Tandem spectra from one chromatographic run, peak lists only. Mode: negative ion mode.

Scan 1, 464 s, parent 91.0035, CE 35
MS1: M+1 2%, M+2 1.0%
m/z	60.1018	63.0008	63.9513	72.6408	89.2458
Int.	872	941	1000	974	894

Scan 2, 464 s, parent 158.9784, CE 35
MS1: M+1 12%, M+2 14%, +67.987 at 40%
m/z	60.9330	68.9953	80.0413	102.9884	130.9833
Int.	71	163	80	1000	565

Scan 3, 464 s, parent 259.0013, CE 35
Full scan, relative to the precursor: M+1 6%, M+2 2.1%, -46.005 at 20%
m/z	61.0703	61.9879	85.9692	102.9485	146.9380	154.9922	174.9983	195.0049	196.0679	224.9152
Int.	93	276	95	558	351	1000	769	157	89	94

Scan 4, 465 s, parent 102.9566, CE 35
m/z	55.0474	59.0135	69.0662	92.0826
Int.	839	1000	863	888

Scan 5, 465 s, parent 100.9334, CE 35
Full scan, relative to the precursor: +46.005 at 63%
m/z	53.2588	59.8227	77.3804	78.3566	87.8143	92.9986
Int.	1000	973	800	901	955	852

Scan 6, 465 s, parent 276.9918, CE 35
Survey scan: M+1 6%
m/z	61.9879	76.0128	192.9891	193.2343	201.1602	208.9361	215.1114	265.9116
Int.	127	44	1000	61	48	84	50	57

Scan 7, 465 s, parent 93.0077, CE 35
m/z	52.8248	53.2543	53.2834	53.5913	54.3164	64.7737	67.6250	80.3972
Int.	685	935	735	823	1000	914	875	957

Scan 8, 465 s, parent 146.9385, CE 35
m/z	61.9881
Int.	1000

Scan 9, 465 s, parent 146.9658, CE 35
m/z	61.9881
Int.	1000

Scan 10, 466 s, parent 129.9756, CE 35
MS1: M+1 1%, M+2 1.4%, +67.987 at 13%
m/z	61.0569	61.9881	79.7824	100.5414	103.6586
Int.	10	1000	11	10	12

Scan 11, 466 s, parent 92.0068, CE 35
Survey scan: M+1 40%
m/z	59.6451	61.9307	62.5819	65.8189	66.8935	67.1352	84.5769
Int.	881	715	1000	906	745	716	849

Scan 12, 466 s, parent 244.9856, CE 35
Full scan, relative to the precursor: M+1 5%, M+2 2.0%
m/z	61.9880	68.9953	110.0205	122.0068	180.9891
Int.	54	173	50	39	1000

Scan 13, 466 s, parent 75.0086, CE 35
m/z	51.2204	57.5904	65.8044	69.2931	75.0083
Int.	229	214	188	231	1000

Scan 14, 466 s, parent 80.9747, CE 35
m/z	50.3502	70.4562
Int.	1000	993

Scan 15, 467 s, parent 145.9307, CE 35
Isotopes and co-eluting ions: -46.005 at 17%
m/z	61.9879	101.9333	116.8914	117.1487
Int.	1000	237	264	259

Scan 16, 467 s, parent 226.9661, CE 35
m/z	66.0746	86.9933	92.9955	102.9883	130.9832	142.9921	158.9781	162.9985	192.9327
Int.	223	197	966	431	1000	974	535	545	176

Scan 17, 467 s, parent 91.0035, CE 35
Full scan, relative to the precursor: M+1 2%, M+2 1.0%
m/z	52.2463	57.3920	71.2984	84.6167
Int.	1000	885	828	827

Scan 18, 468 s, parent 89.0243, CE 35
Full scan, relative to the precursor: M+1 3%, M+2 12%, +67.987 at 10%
m/z	53.1815	59.0137	68.5093	84.5572	89.0240
Int.	189	198	193	198	1000

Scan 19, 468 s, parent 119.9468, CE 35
m/z	51.3414	61.4000	61.9881
Int.	55	60	1000

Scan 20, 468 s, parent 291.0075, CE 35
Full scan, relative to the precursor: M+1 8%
m/z	52.9078	61.9879	70.8842	116.9953	133.1195	166.9924	172.8123	186.9984	207.0050	217.8364
Int.	93	197	98	388	111	792	88	1000	362	95

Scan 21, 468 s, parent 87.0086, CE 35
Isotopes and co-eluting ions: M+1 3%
m/z	55.5131	66.6802	69.3816	75.3625
Int.	1000	979	840	854

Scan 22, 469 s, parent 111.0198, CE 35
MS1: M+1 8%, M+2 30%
m/z	76.0741	79.9567	111.0196
Int.	749	648	1000

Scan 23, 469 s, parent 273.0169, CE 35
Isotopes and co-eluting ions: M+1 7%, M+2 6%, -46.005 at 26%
m/z	51.0213	61.9880	64.9457	88.9015	128.9951	142.9921	149.0013	158.9507	169.0080	241.2771
Int.	352	936	360	392	452	537	416	486	1000	406

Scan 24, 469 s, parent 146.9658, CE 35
m/z	61.9881
Int.	1000

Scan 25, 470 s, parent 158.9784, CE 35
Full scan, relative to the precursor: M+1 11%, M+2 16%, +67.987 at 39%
m/z	68.9953	85.9914	102.9885	122.9050	130.9831
Int.	193	85	1000	83	649

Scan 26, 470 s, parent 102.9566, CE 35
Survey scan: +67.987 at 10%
m/z	52.8738	62.2283	72.4746	72.6414	74.2359	75.3303	88.4412
Int.	802	1000	936	883	946	812	938

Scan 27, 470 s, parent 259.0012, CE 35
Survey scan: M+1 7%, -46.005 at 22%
m/z	58.9586	61.9879	66.0676	102.9485	124.8913	146.9382	154.9924	174.9985	195.0048
Int.	167	347	86	614	102	320	1000	602	170

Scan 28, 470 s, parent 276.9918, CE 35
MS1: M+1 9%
m/z	50.1910	55.2823	61.9879	64.6983	73.6497	105.4113	145.4440	192.9890	212.9950
Int.	56	49	82	45	45	42	41	1000	69

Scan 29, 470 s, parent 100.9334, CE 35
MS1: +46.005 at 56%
m/z	55.4779	56.6900	56.9320	58.2081	58.4682	66.0416	98.7643
Int.	1000	858	909	827	839	833	839

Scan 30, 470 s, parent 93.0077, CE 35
m/z	57.4408	61.6577	85.7950
Int.	953	937	1000

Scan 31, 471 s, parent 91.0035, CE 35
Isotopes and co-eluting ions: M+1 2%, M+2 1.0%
m/z	50.5643	57.1828	64.5066	71.4272	73.3919
Int.	865	903	817	1000	810

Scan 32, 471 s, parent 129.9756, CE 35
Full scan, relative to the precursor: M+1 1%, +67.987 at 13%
m/z	61.9881
Int.	1000

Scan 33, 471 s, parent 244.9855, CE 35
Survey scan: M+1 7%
m/z	52.9492	61.9879	68.9953	180.9890
Int.	36	113	88	1000

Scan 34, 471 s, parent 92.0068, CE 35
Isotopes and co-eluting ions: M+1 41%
m/z	52.4966	65.0539	78.1059
Int.	985	1000	951

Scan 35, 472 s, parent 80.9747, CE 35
m/z	55.8494	62.5598	65.7163
Int.	845	910	1000

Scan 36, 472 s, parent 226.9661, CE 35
m/z	92.9955	95.0384	102.9882	106.0986	120.0156	130.9833	141.8775	142.9921	157.8340	158.2073	158.9777	162.9980
Int.	876	125	421	138	116	1000	134	694	125	123	310	528

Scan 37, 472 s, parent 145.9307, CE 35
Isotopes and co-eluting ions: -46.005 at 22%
m/z	52.6051	53.7630	60.4296	61.9881	69.4609	71.7447	80.9955	87.4222	89.5071	92.3958	93.7009	96.3207	139.1173	140.7602
Int.	180	183	194	1000	178	178	178	200	194	221	178	190	180	183

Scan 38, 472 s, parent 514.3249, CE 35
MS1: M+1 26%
m/z	61.9880	80.0136	146.9606	174.9559	212.0422	242.9439	469.0545
Int.	856	86	175	1000	109	463	105

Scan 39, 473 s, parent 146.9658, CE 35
m/z	61.9881
Int.	1000

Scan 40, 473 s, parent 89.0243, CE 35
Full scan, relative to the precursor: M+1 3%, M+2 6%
m/z	55.1637	63.1048	67.7072	68.4245	69.9963	70.4824	71.6939	86.8617	89.0241
Int.	183	173	177	172	202	200	181	185	1000

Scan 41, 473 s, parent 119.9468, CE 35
m/z	61.9881	65.8866	66.9898	72.0466	83.8950
Int.	1000	52	50	58	51

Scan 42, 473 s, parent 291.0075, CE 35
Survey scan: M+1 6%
m/z	61.9879	63.0290	92.9953	100.0805	103.8866	116.9953	166.9923	186.9985	207.0049	227.0114	230.2449	230.9893
Int.	129	59	92	67	72	260	537	1000	391	72	71	74

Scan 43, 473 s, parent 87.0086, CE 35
m/z	53.6385	53.9312	63.3921	63.9708	64.7375	66.2840	69.1244
Int.	954	876	844	974	877	906	1000

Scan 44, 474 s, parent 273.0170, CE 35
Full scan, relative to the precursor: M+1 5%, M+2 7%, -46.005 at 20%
m/z	61.9879	128.9955	147.9458	149.0014	169.0080	190.1232	220.2107
Int.	1000	570	451	833	993	402	444

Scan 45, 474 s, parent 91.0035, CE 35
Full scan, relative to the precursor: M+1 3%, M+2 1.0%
m/z	63.8395	82.2961
Int.	1000	728

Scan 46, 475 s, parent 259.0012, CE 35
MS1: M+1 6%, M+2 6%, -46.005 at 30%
m/z	61.9879	102.9484	120.0250	146.9381	154.9921	174.9983	191.9461	195.0046
Int.	227	632	109	358	1000	627	203	149

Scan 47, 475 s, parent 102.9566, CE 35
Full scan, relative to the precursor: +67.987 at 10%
m/z	55.2805	63.1143	67.9987	70.0723
Int.	875	954	897	1000

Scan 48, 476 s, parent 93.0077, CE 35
m/z	50.9582	54.0564	78.9779	80.0031
Int.	880	896	841	1000

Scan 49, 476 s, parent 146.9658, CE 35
m/z	61.9881
Int.	1000

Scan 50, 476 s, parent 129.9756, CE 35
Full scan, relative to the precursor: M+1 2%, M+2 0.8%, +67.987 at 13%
m/z	61.9881
Int.	1000

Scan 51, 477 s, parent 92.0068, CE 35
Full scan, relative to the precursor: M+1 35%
m/z	56.2647	65.6435	65.9734	76.7422	78.4126	78.6320	85.8076
Int.	892	885	1000	935	948	750	874

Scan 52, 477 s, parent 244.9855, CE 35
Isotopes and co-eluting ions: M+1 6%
m/z	50.0289	52.9140	61.9879	68.9953	71.0239	83.9208	110.9001	133.9498	148.9651	178.0191	180.9890	218.9452	235.8594
Int.	51	48	122	99	49	57	52	61	73	53	1000	52	58

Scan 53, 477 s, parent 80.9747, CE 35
m/z	50.8066	51.0396	57.7749	60.6898	61.8784	67.0234	67.6471	67.7201	73.8914
Int.	726	944	806	835	741	850	807	1000	765

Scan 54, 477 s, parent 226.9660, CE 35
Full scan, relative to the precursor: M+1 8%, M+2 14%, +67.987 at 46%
m/z	52.9033	64.0092	75.8921	86.9934	92.9954	102.9883	130.9833	142.9924	158.9781	162.9982	225.1829
Int.	120	125	117	178	565	415	1000	661	488	235	112

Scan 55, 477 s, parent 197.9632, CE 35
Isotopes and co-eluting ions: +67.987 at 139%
m/z	55.9979	61.9881	129.9751	168.9817
Int.	32	1000	51	30

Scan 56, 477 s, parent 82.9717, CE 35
m/z	61.9020	73.9468
Int.	1000	901

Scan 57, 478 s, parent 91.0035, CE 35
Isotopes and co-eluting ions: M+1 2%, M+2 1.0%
m/z	54.5649	54.8899	55.0748
Int.	921	1000	973

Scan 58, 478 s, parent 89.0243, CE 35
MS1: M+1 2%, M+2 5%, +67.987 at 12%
m/z	52.7339	55.0152	59.9903	65.4605	66.1138	77.8380	79.7164	82.8089	82.8255	89.0241
Int.	194	193	195	169	184	193	191	179	199	1000

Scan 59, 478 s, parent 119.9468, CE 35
m/z	55.0479	59.9684	61.9880	75.0292	87.9700
Int.	65	46	1000	44	44

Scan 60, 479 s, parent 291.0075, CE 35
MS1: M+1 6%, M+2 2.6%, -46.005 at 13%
m/z	77.0465	116.9955	166.9922	186.9985	199.0048	207.0048	210.9820	277.7387
Int.	67	383	600	1000	64	297	82	79

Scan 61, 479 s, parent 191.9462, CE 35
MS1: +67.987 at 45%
m/z	57.9104	61.9881	62.0451	62.9549	71.9384	84.0643	146.0994
Int.	62	1000	73	83	85	68	74

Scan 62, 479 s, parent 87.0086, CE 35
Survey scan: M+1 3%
m/z	52.8559	55.0461	72.1972
Int.	977	942	1000

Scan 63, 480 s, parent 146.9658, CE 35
m/z	61.9881
Int.	1000

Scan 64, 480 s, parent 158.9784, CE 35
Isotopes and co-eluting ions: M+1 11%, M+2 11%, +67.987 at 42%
m/z	68.9953	69.0911	72.8802	78.0065	102.9884	130.9833
Int.	136	86	69	72	1000	680

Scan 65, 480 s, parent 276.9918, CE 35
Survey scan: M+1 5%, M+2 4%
m/z	61.9879	89.9211	165.0846	192.9890	212.9960	218.9845
Int.	60	30	35	1000	55	33

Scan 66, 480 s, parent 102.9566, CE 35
m/z	55.4115	60.5655	61.7675	68.5829	69.0521	69.1337	71.8532	83.3586	84.7331	90.7989	92.9405
Int.	879	873	834	874	956	1000	792	817	838	863	917

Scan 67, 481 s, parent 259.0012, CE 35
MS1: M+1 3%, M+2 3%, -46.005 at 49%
m/z	58.9587	61.9879	65.9217	96.0409	102.9485	146.9380	154.9921	174.9988	191.9457	195.0045	197.9435
Int.	100	367	91	100	600	513	1000	506	169	113	100

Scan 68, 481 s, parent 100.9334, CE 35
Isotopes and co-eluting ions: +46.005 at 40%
m/z	57.8388	75.9940	84.5561	91.4852	91.5178
Int.	1000	808	838	896	966

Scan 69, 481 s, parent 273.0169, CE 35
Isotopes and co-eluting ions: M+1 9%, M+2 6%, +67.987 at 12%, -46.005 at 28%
m/z	55.9955	61.9880	92.9953	145.0637	149.0013	160.9433	169.0079
Int.	289	1000	285	317	347	261	996

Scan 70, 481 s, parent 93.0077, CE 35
m/z	85.0335	88.6322
Int.	1000	993

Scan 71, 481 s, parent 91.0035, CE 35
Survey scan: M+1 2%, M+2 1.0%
m/z	54.1017	55.7527	59.2940	61.5118	71.1443
Int.	994	901	978	1000	915

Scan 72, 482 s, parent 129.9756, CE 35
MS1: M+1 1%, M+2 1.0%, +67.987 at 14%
m/z	61.9881
Int.	1000

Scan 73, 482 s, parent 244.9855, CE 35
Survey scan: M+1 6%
m/z	57.9429	61.9879	68.9955	152.0833	160.1222	180.9892	204.9892
Int.	71	82	75	62	66	1000	135

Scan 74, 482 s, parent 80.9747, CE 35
m/z	50.9969	51.1359	51.7479	64.1265	67.0582
Int.	854	860	1000	774	841

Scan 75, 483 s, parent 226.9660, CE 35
m/z	69.0810	92.9092	92.9953	102.9881	130.9833	139.1124	142.9924	158.9781	162.9983
Int.	118	117	514	322	1000	133	621	407	467

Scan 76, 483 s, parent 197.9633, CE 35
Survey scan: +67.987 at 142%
m/z	57.9054	61.9881	66.0345	129.9756
Int.	27	1000	28	41

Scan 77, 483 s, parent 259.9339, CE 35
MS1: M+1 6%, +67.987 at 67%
m/z	54.0356	61.9881	149.9986	154.9923	163.9509	191.9459
Int.	94	1000	186	170	167	216

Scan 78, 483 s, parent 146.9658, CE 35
m/z	61.9881
Int.	1000

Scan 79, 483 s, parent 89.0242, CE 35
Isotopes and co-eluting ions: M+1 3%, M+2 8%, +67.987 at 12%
m/z	60.5547	68.5358	80.7286	87.3454	89.0241
Int.	185	176	180	187	1000

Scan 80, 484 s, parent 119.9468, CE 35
m/z	57.0073	58.0073	61.9881	72.0212	73.8966
Int.	53	61	1000	54	59

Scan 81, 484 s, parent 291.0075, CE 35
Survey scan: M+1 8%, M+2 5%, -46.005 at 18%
m/z	61.9879	92.9954	116.9955	123.0806	145.8392	166.9922	180.9883	182.9873	186.9984	207.0043	227.0109	230.9874	251.8177	281.7406
Int.	104	59	290	51	50	569	61	61	1000	239	88	54	52	62

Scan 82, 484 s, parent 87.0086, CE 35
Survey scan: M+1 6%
m/z	51.2087	60.5263	63.8099	65.4158	69.2864	84.7730
Int.	861	1000	884	768	895	982

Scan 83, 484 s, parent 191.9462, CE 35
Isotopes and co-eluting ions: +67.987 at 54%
m/z	57.8999	61.9881	66.0350	68.0321	72.0551
Int.	93	1000	74	81	92

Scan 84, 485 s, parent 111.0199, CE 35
m/z	56.9016	63.2053	64.3265	66.2143	68.2243	79.8075	89.8017	99.6290	104.5854	106.8775	111.0193
Int.	547	729	640	607	552	668	549	596	560	703	1000

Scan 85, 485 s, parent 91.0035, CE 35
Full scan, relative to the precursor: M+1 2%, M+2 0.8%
m/z	52.5888	81.0148	87.5077
Int.	968	1000	881

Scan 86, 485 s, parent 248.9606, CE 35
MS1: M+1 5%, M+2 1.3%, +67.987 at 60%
m/z	55.0283	92.9195	112.9853	131.0368	136.9098	177.1301	182.1757	207.1543
Int.	39	88	1000	39	44	39	39	40

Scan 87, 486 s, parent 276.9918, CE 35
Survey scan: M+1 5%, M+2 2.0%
m/z	61.9879	137.9762	166.1713	189.8714	192.9890	198.9554	212.9957	272.0958
Int.	42	21	21	21	1000	20	47	20

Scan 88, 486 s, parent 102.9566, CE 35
m/z	54.3778	58.5642	62.5725	62.8008	69.3895	75.7266	77.5443	89.1946	95.7306	101.4347
Int.	898	912	938	932	976	842	950	923	908	1000

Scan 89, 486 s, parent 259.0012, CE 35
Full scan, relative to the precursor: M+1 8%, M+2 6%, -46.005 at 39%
m/z	58.9586	61.9881	71.8895	80.0076	95.0500	102.9485	123.0989	146.9381	154.9921	174.9985	191.9458	195.0049
Int.	132	515	96	103	91	527	90	439	1000	743	130	192

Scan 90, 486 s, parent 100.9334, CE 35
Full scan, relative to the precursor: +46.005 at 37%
m/z	50.3050	52.0022	52.1907	58.2821	59.7509	88.8597
Int.	936	971	991	876	1000	972

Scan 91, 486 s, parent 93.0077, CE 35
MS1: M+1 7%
m/z	50.0016	57.0002	57.9132	66.0138	69.0826	73.0680	78.0939	78.0998	78.9609	79.9195	80.0965	84.9355	87.1089	87.9594
Int.	876	918	851	925	847	934	1000	836	865	977	847	892	934	929

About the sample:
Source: Vibrio cholerae
MS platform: Thermo Fusion Orbitrap
Sample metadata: strain: N16961 background; material: bacterial cells; method: rp neg; sample source: Bacterial origin; factor: mutanat
Study: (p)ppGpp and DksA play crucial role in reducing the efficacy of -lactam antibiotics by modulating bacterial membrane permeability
